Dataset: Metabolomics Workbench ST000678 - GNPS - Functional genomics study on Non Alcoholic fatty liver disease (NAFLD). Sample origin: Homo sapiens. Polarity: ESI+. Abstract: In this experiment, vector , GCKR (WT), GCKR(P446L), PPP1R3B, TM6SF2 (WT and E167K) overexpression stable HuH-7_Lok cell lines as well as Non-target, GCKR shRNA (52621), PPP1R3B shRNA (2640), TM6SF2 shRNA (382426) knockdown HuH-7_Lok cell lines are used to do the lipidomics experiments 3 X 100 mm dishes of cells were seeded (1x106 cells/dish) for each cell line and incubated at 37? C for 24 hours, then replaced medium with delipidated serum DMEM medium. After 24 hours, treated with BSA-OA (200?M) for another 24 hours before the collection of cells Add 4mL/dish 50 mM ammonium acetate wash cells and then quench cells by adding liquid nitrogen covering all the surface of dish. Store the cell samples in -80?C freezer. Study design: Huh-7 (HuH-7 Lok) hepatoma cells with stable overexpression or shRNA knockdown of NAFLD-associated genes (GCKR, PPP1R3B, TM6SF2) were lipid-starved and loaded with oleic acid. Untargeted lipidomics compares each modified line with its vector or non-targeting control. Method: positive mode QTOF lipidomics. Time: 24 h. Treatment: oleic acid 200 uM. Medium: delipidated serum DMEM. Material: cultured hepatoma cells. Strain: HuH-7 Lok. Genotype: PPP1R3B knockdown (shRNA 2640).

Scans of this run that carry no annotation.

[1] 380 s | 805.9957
{"mz_array": [184.0721,623.5042,649.5176,747.4888,747.5714,748.5735], "intensity_array": [18,7,8,8,100,7]}

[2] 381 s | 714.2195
{"mz_array": [278.2827,516.5181,534.5210,552.5337,573.4843,696.5784], "intensity_array": [30,10,34,11,42,100]}

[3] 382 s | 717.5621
{"mz_array": [184.0728,575.5043,576.5064], "intensity_array": [8,11,100]}

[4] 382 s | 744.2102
{"mz_array": [184.0723,185.0733,313.2716,314.2813,547.4696,549.4616,549.4849,549.5049,565.4680,575.5000,576.5190,600.5087,601.5107,602.5176,603.5166], "intensity_array": [87,8,30,8,11,5,8,6,4,16,6,10,46,52,100]}

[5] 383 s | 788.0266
{"mz_array": [184.0729,185.0757,186.0777,187.0821,603.5349,647.4946,788.0203], "intensity_array": [100,40,29,5,49,6,5]}

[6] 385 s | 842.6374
{"mz_array": [184.0729,784.5852,842.6382], "intensity_array": [11,100,22]}

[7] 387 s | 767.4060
{"mz_array": [339.2894,340.2935,625.5196,626.5215], "intensity_array": [14,13,30,100]}

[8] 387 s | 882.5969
{"mz_array": [605.5479,865.5746,882.5966], "intensity_array": [100,12,37]}

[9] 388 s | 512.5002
{"mz_array": [238.2577,256.2643,284.3012,476.4883,494.4891,512.5012], "intensity_array": [6,12,5,9,91,100]}

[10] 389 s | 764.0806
{"mz_array": [579.5328,623.5005], "intensity_array": [100,25]}

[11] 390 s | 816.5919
{"mz_array": [630.5562,631.5551,675.5346], "intensity_array": [4,28,100]}

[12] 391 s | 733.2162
{"mz_array": [184.0731,185.0754,186.0765], "intensity_array": [100,22,7]}
